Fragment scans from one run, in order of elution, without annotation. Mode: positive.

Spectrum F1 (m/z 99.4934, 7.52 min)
83.0295 11
87.9790 10
96.9916 100

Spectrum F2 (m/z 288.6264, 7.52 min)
84.0658 14
86.0811 34
93.0502 13
101.0906 15
110.0492 100
116.0481 85
122.0476 20
128.0880 14
129.0795 29
130.0836 15
171.0735 16
175.0722 13
179.1007 14
183.0739 13
223.1135 39
224.1197 22
241.0598 13
251.1054 67
254.8614 14
257.0284 17
280.0909 18
281.1441 14

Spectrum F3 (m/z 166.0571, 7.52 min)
82.0434 9
95.0415 11
103.0303 29
120.0559 100
121.0564 11
121.0734 15
122.0626 10
123.0669 14
124.0664 13
125.0486 11
126.0565 7
131.0258 13
137.0835 11
139.0921 16
143.9447 15
147.0663 7
148.0427 13
155.0173 11

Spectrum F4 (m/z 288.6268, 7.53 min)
81.0215 13
83.0390 16
84.0300 10
84.0644 10
86.0803 43
90.9556 15
104.9066 11
110.0530 94
111.0483 26
116.0498 100
120.0593 10
130.0822 21
136.0498 15
161.0732 13
171.0854 14
178.0901 12
182.0341 14
223.1114 36
223.9534 12
243.9970 18
245.0562 14
251.1026 30

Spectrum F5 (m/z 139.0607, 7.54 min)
95.9300 4
96.0647 4
109.0572 11
115.9442 6
119.9364 2
121.0526 15
129.0471 4
139.0611 100

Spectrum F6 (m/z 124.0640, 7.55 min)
79.0399 6
124.0640 100

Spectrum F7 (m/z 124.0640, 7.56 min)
79.0407 3
80.8795 6
81.0508 4
83.0423 3
101.9286 5
105.0496 4
108.9911 6
124.0640 100

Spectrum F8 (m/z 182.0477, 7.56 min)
97.0455 7
98.9701 7
110.0529 6
138.0439 8
139.0448 5
140.0452 8
140.1204 4
147.0413 5
147.0807 8
153.1096 12
155.0917 10
156.1142 5
163.0327 3
164.0408 29
165.0334 15
167.0302 6
177.9256 4
182.0488 100

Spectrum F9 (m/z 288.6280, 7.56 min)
84.0718 9
86.0833 6
91.0354 7
93.0287 8
108.0223 6
110.0509 100
111.0552 10
116.0512 41
117.0462 6
130.0577 7
138.0396 9
173.0974 11
178.1084 19
182.1038 9
183.1157 15
211.1202 7
219.1173 9
223.1161 12
251.1032 18
261.9559 6
263.8419 7
280.0966 6

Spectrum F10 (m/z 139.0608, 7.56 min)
79.0073 9
79.0413 10
108.0440 7
109.0545 28
120.0503 7
121.0581 23
122.0390 7
139.0613 100

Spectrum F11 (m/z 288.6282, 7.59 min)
83.0439 12
84.0646 100
86.0781 43
101.0916 16
110.0536 16
116.0499 42
119.0308 12
129.0792 42
136.0501 60
155.0932 13
157.1029 12
165.0265 16
181.1029 31
182.0468 24
183.0829 11
183.1153 16
200.1060 15
223.1135 19
271.1634 14
279.0833 30
281.1433 23
282.1279 18

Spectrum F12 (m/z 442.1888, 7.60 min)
86.0807 5
147.0498 3
185.1322 6
213.1236 3
230.0733 100
231.0745 10
244.0862 38

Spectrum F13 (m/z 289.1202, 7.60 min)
84.0651 83
86.0795 40
101.0909 20
110.0509 37
116.0511 47
123.0214 11
129.0790 75
136.0512 100
137.0576 12
155.0914 12
165.0259 35
181.1013 23
182.0500 27
182.0946 17
183.1176 23
200.1040 17
223.1162 26
251.1097 10
252.1120 9
279.0850 37
281.1487 19
282.1465 10

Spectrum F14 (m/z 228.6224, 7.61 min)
79.0382 6
84.0652 24
85.0695 6
86.0800 42
103.0351 5
105.0502 100
106.0567 11
110.0510 4
116.0488 64
117.0571 4
118.0574 4
119.9515 4
129.0787 31
157.1053 13
181.0646 16
183.1177 9
184.1229 6
197.1297 9
200.1374 6
211.0722 10
211.1102 5
227.0596 4

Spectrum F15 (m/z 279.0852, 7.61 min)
86.0801 18
87.0807 5
91.0365 7
110.0501 8
116.0495 67
117.0541 7
119.0264 23
120.0576 5
121.0609 4
129.0793 13
136.0510 100
137.0483 5
143.0882 5
147.0875 8
195.0786 4
209.0705 5
220.0613 5
232.1152 8
244.1241 7
262.0575 6
277.1241 8
279.0845 27

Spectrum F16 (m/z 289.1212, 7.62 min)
84.0648 100
86.0803 27
95.0444 11
101.0869 23
110.0523 35
116.0497 55
129.0802 38
136.0514 82
136.0888 10
155.0894 12
165.0249 20
176.0886 13
181.1080 18
182.0478 41
183.1141 22
223.1153 18
233.0871 10
251.1098 17
252.1080 10
271.1653 14
279.0866 23
281.1492 18

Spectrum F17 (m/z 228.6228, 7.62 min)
79.0399 5
84.0638 24
85.0666 7
86.0812 47
101.0896 7
103.0369 6
105.0502 100
106.0552 5
116.0498 76
117.0494 7
118.0637 6
118.9437 5
129.0589 7
129.0798 56
130.0745 5
181.0654 8
182.1216 5
183.1187 9
197.1323 15
198.1352 5
211.0717 8
211.1073 9

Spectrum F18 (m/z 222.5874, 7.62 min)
84.0265 43
84.0705 12
86.0797 54
87.0837 13
88.0222 20
107.0308 53
108.0317 16
115.0664 26
120.0564 19
121.0605 18
130.0259 100
131.0276 13
136.0557 29
158.0229 17
164.1082 14
173.1002 52
177.0763 19
185.1320 22
201.0867 20
213.1258 17
219.0901 12
221.0527 15

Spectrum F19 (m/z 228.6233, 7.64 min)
84.0326 4
84.0648 39
86.0802 54
103.0370 4
105.0504 100
106.0523 9
111.0266 4
116.0509 87
129.0790 40
141.0749 11
156.0574 5
169.0634 4
179.0528 4
181.0691 12
182.1210 4
183.1181 9
197.1331 7
200.1391 5
211.0614 8
211.0976 9
214.1523 4
226.1168 7

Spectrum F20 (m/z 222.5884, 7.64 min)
84.0282 71
84.0651 32
86.0821 23
87.0403 16
87.0824 12
102.0363 19
107.0292 42
110.0471 13
115.0604 24
121.0490 15
130.0279 90
142.0490 17
152.0693 13
155.9373 12
173.0979 100
175.0764 12
178.2243 11
199.0804 14
202.0898 11
207.1131 13
213.0539 19
221.0463 16

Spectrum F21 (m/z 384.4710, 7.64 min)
84.0288 21
86.0800 27
101.0512 29
110.0516 100
155.0659 39
183.1164 22
199.0738 15
211.1053 16
215.0998 15
217.0779 33
249.0543 13
259.0906 25
266.0779 47
270.7749 22
296.1098 41
300.0988 13
301.0966 13
314.1146 24
315.0986 56
328.0767 10
363.1137 80
378.8040 11

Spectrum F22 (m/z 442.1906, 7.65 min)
86.0801 4
147.0496 3
185.1339 5
213.0502 4
213.1210 4
230.0740 100
231.0766 12
244.0875 43
245.0908 4

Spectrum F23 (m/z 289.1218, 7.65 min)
84.0305 14
84.0653 100
86.0810 40
110.0512 75
116.0492 48
119.0258 23
129.0775 39
134.0504 14
136.0524 52
155.0905 15
165.0243 23
178.1069 18
181.1034 52
182.0473 47
183.1169 16
223.1152 34
251.1092 32
271.1720 17
279.0903 37
280.1194 16
281.1488 37
282.1371 23

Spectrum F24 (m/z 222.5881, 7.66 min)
84.0278 37
84.0668 14
86.0807 38
98.9879 7
101.0490 13
107.0372 12
115.0683 42
120.0587 20
130.0263 100
132.0243 6
136.0481 7
142.0886 24
147.0880 11
164.0437 11
166.0570 7
173.1023 42
177.0658 7
183.1174 6
185.1314 22
201.0900 26
213.1242 9
221.0574 13

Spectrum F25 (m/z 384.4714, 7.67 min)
84.0281 35
86.0800 25
93.0311 10
101.0525 63
110.0509 91
136.0542 11
155.0639 48
207.0882 17
217.0823 51
235.0767 15
237.0857 12
259.0912 22
266.0812 47
270.7692 12
272.1114 11
286.1279 12
296.1153 20
314.1171 24
315.0966 55
363.1160 100
364.1154 14
372.8047 13

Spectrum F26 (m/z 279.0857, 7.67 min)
84.0633 6
86.0808 12
87.0815 4
91.0366 11
102.0387 3
109.0263 4
110.0504 8
113.0208 4
116.0507 100
117.0488 4
119.0273 15
129.0778 12
136.0515 64
137.0559 13
142.0274 4
156.0467 6
165.1043 4
244.1245 8
262.0543 5
267.1385 4
269.0625 4
279.0848 28

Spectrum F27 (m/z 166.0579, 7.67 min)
103.0224 5
103.0354 3
107.0295 4
111.0177 4
120.0592 100
121.0603 5
122.0605 3
124.0657 16
125.0553 5
131.0267 9
148.0598 9
163.0335 6

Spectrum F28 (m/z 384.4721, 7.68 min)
84.0284 37
86.0793 19
101.0537 21
110.0514 99
111.0543 15
136.0505 12
155.0652 20
183.1164 30
215.1006 16
217.0831 25
235.0817 14
249.0584 24
252.1306 13
259.0907 27
266.0793 47
270.7763 12
296.1077 23
314.1146 16
315.0972 38
339.1428 11
363.1151 100
378.4684 18

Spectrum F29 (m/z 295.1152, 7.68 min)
83.0508 4
84.0297 4
84.0679 10
86.0810 100
87.0844 7
110.0521 7
114.0351 4
119.0296 5
120.0644 7
123.0599 3
136.0203 3
136.0505 11
137.0524 4
177.0393 3
181.1616 3
182.0503 19
182.0768 4
187.0720 3
195.0924 4
197.0935 5
258.1004 4
286.0906 4

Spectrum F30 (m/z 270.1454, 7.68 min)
86.0755 7
98.0426 7
98.0769 5
99.0793 7
110.0452 9
113.0100 5
116.0623 6
136.0521 9
138.1057 6
140.0594 6
141.0825 9
156.0507 8
175.0700 6
183.1193 31
207.0213 5
207.0459 7
211.1069 42
212.1097 5
217.0699 5
240.0604 6
244.1300 7
270.1472 100

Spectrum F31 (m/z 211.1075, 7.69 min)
80.0368 1
86.0805 12
90.0403 1
98.0420 6
110.0545 2
111.1047 2
112.0642 2
114.0701 4
120.0623 4
121.0620 1
126.1039 2
129.0805 1
136.0438 1
138.1034 7
144.0548 1
154.0446 6
155.0435 2
155.1213 1
169.0651 1
169.0811 2
183.1182 3
211.1077 100

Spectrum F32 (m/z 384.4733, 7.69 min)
84.0298 28
86.0804 17
101.0536 32
110.0518 88
111.0540 11
155.0668 33
183.1254 14
198.0925 9
199.0726 17
217.0823 51
219.0642 11
235.0784 14
237.0853 16
249.0576 18
259.0872 28
266.0785 22
296.1147 18
314.1205 20
315.0999 34
346.0898 10
349.1244 17
363.1182 100

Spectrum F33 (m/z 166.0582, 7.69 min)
79.0409 4
103.0345 5
104.0378 4
107.0297 7
120.0597 100
121.0642 12
122.0639 5
123.0262 7
123.0692 12
124.0382 5
124.0637 6
132.0462 5
134.0563 4
137.0774 4
139.0599 3
149.0321 3
149.0784 5
164.0860 4
166.0593 21

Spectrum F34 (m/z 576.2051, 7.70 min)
84.0659 18
110.0502 41
129.0788 28
155.0637 22
166.0370 20
183.1172 16
211.1136 24
217.0792 29
235.0783 15
251.1069 15
266.0819 36
279.0911 19
299.1610 49
300.0944 11
314.1136 100
363.1236 20
419.6502 23
420.1485 26
468.1689 11
573.2208 12
574.2720 12
576.2041 64

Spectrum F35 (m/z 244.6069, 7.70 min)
76.0268 12
84.0648 48
86.0778 20
103.0448 11
105.0537 12
110.0451 9
120.0571 26
125.0497 10
129.0797 24
131.0263 16
152.0818 9
154.0470 10
164.0387 12
170.0395 10
181.0664 100
182.0694 16
215.1046 19
217.0999 25
219.0735 10
226.0900 10
228.0848 12
243.0944 22

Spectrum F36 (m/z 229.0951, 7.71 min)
79.0417 9
84.0263 6
84.0461 7
84.0656 55
86.0815 33
105.0519 100
106.0524 11
116.0490 45
117.0562 10
117.9432 5
129.0789 19
141.0765 5
147.0889 6
163.0838 7
181.0693 15
181.9497 5
183.1209 11
197.1322 22
198.1344 5
199.1130 6
211.0726 7
229.0929 70

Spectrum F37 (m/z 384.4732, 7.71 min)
86.0785 35
101.0534 46
110.0517 100
155.0652 42
181.0688 11
183.1189 12
205.0715 15
215.1064 11
217.0803 48
219.0708 13
249.0581 16
251.0886 12
259.0904 42
266.0692 23
270.7734 13
271.1099 21
272.1126 11
296.1087 36
314.1201 17
315.1010 58
339.1600 14
363.1169 78

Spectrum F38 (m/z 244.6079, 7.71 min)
84.0665 28
86.0454 12
86.0810 15
110.0514 10
112.0097 10
120.0616 47
128.0882 17
129.0754 36
141.0690 12
146.0435 13
147.0887 9
156.0396 9
159.0922 10
173.0686 12
181.0668 100
182.0705 11
185.0763 17
209.0510 10
215.1020 13
216.0934 9
217.0960 15
226.1186 10

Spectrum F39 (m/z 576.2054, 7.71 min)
84.0657 23
110.0519 100
129.0792 36
155.0667 42
178.1068 15
183.0806 19
183.1161 34
200.1062 22
207.0865 18
217.0818 52
235.0796 19
266.0771 24
279.0871 23
281.1559 25
299.1573 62
314.1164 87
315.1224 24
326.1512 21
420.1458 15
468.1691 26
469.1627 16
576.2017 71

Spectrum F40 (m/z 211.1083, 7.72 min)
84.0605 1
86.0799 19
98.0415 7
100.0584 1
112.0010 1
114.0685 2
120.0606 7
129.0822 1
134.0244 1
138.1004 4
147.0855 1
152.0804 1
153.0265 1
153.0435 2
155.1253 2
164.0243 1
166.0906 1
167.1216 1
169.0697 1
183.1178 7
185.1015 1
211.1074 100

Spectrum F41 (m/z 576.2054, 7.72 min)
84.0649 56
110.0515 31
129.0795 35
155.0683 44
182.0516 13
217.0791 22
223.1188 15
235.0780 29
266.0794 15
279.0848 33
282.1347 13
299.1552 37
300.1558 14
314.1173 100
315.1231 16
326.1534 23
378.1411 16
419.6535 36
420.1530 14
468.1632 17
573.1960 13
576.2098 65

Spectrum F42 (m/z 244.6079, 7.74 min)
86.0827 9
98.0392 8
99.0751 12
104.0343 10
110.0514 12
120.0607 30
121.0431 9
125.0522 12
129.0443 11
129.0808 20
136.0274 8
144.0540 9
147.0846 7
156.0498 22
181.0681 100
182.0709 17
183.1185 7
212.0800 8
217.0832 9
229.7700 8
239.7584 9
243.0991 9

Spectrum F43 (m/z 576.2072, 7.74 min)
84.0647 53
101.0918 23
110.0527 52
111.0554 19
129.0798 55
155.0651 48
217.0846 57
235.0835 42
266.0785 27
279.0805 27
299.1508 30
314.1208 100
315.1250 35
363.1150 30
419.6540 43
446.1333 21
461.2150 17
468.1712 29
474.6604 23
517.1785 18
574.2259 24
576.2090 45

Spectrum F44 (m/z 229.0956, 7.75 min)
84.0664 26
86.0812 47
101.0574 5
101.0901 14
105.0510 86
106.0547 11
116.0500 91
125.0493 5
129.0800 83
163.9359 6
167.0896 6
169.0703 5
181.0677 15
183.0820 6
183.1208 8
185.1384 7
197.1295 5
210.1180 6
211.0710 8
211.0992 6
214.1560 6
229.0965 100

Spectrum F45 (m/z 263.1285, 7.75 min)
84.0659 16
86.0813 100
87.0850 10
93.0309 12
110.0528 18
120.0354 11
120.0578 10
130.0634 9
133.0408 9
136.0508 26
144.0569 18
147.0889 14
150.0314 9
156.0524 9
157.1063 46
204.0751 7
219.0798 12
233.0884 12
235.0819 8
244.1290 40
247.0670 9
251.1200 9

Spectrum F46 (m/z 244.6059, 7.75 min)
84.0277 26
84.0661 28
86.0807 52
116.0542 13
120.0598 38
124.0658 19
128.0845 27
129.0773 12
141.0878 13
143.0450 20
146.0363 13
147.0862 15
156.0479 19
166.0291 12
179.9484 15
181.0674 100
182.0733 13
212.0843 13
215.1147 12
217.1006 16
242.1529 13
243.0979 28

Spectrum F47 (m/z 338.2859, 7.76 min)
81.0549 16
83.0710 9
85.0870 6
95.0692 10
97.0857 8
110.0522 7
111.0940 5
114.0706 10
121.0770 4
123.0971 6
125.1104 6
129.0793 8
142.0990 6
156.1132 11
195.1409 4
244.1186 8
245.1366 4
282.2317 6
303.2559 8
304.2630 5
321.2621 24
338.2854 100

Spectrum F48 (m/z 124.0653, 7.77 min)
83.0446 7
106.0566 21
124.0653 100

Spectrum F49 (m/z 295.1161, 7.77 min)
84.0624 13
86.0811 100
86.9558 7
87.0836 7
110.0510 14
122.0497 18
135.0898 7
136.0499 21
165.0316 6
167.0445 7
170.0491 8
172.9506 8
182.0502 12
189.0393 8
191.0909 8
194.0705 7
233.0909 9
236.0625 7
238.1436 9
276.0908 9
288.1487 7
293.1281 8

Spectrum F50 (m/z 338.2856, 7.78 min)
86.0792 7
95.0701 7
109.0814 6
110.0513 31
111.0617 7
111.0973 28
114.0705 14
129.0859 9
135.0949 11
139.0910 7
141.1380 7
143.0920 7
156.1161 8
171.0507 8
198.1515 7
212.1655 14
240.0838 7
244.0948 14
244.1204 22
304.2514 9
321.2609 28
338.2850 100

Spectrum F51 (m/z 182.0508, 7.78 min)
96.0278 5
109.0600 7
110.0546 18
111.0582 5
116.0500 7
123.0597 5
127.0971 5
133.0592 6
135.0724 16
138.0959 6
140.9286 5
153.1048 7
155.0952 17
164.0420 25
166.0630 4
182.0499 100

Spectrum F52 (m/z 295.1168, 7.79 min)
84.0644 7
86.0809 100
88.0234 6
91.0356 5
110.0518 5
111.0617 8
152.0389 6
156.0517 6
164.0431 7
165.0214 5
166.0266 5
167.0852 5
171.1227 6
176.0703 7
182.0571 9
189.0355 8
221.0976 8
244.1244 14
251.9849 5
252.0905 5
292.1097 5
295.1192 13

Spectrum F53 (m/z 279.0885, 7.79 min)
82.9236 12
85.0698 9
86.0808 21
91.0396 16
116.0500 100
117.0590 9
119.0211 14
136.0496 85
137.0531 20
142.0997 9
147.0139 10
165.1145 12
173.0972 12
186.1363 9
189.0314 9
237.1357 12
244.0874 9
249.0636 10
260.0965 12
261.0455 17
261.0912 14
279.0904 50

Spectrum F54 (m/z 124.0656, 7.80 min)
80.0366 4
83.0461 8
124.0660 100

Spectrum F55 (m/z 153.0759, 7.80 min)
103.9417 8
110.0417 9
110.0579 8
111.0358 5
112.9456 10
120.0446 9
122.0602 8
123.0715 8
134.0331 9
135.0697 21
136.0728 10
153.0765 100

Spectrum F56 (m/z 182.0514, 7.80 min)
83.0446 11
86.0812 6
94.0469 5
98.0727 5
110.0521 3
111.0368 4
124.0676 2
138.0404 7
138.0564 5
140.0477 5
147.0439 5
149.0231 6
150.0275 4
152.0737 3
153.1109 4
153.9285 5
155.0908 16
156.0540 6
164.0471 17
165.0473 4
182.0532 100

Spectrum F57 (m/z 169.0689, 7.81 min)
82.0142 4
98.0458 4
111.0634 5
121.0570 6
126.0591 5
139.1006 4
140.1038 6
141.0764 5
145.9510 6
151.0327 4
169.0702 100

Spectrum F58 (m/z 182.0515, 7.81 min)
82.0484 5
97.0575 5
108.0380 5
110.0322 4
110.0526 15
120.0180 7
121.0424 4
138.0404 13
139.0624 8
140.0516 11
147.0680 5
152.0591 5
153.1178 3
155.0608 6
155.0927 7
156.0470 7
156.0961 4
164.0173 3
164.0458 16
165.0290 4
175.9120 5
182.0534 100

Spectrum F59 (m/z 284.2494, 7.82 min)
83.0712 4
84.0652 4
85.0874 4
86.0815 10
87.0848 6
93.0313 6
98.0773 5
99.1009 4
116.0488 5
132.9944 5
135.9438 4
155.0456 4
160.0596 5
221.1356 5
225.9984 6
234.8593 5
250.0863 4
251.8686 4
254.8515 7
279.8443 6
280.8587 7
284.2480 100

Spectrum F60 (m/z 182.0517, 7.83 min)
110.0508 5
114.0132 7
120.0398 6
123.9354 5
127.0295 7
130.0328 6
138.0920 5
140.0348 11
153.1128 10
156.0416 5
163.0294 5
163.0892 5
164.0449 22
182.0536 100

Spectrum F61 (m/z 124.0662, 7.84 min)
83.0471 8
107.0363 5
124.0674 100

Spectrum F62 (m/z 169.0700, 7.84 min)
96.0663 7
98.0409 9
114.0705 9
124.0861 6
140.1030 8
141.0978 11
150.0342 9
161.9364 10
169.0684 100

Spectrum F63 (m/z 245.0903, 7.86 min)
98.0412 13
105.0550 12
110.0507 10
117.0488 12
122.0229 11
124.0639 49
127.0623 12
129.0795 8
144.0567 18
148.0671 13
151.0736 12
154.0520 27
156.0554 9
157.0190 10
172.0879 8
174.0655 9
176.0808 11
181.0678 29
182.0653 8
190.0326 11
228.8526 9
245.0903 100

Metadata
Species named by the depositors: Escherichia coli
Instrument: maXis 4G
Material: culture supernatant
Medium: tryptic soy broth
Extract: solid-phase extraction, methanol eluate
Project: AMG Bloom Attack
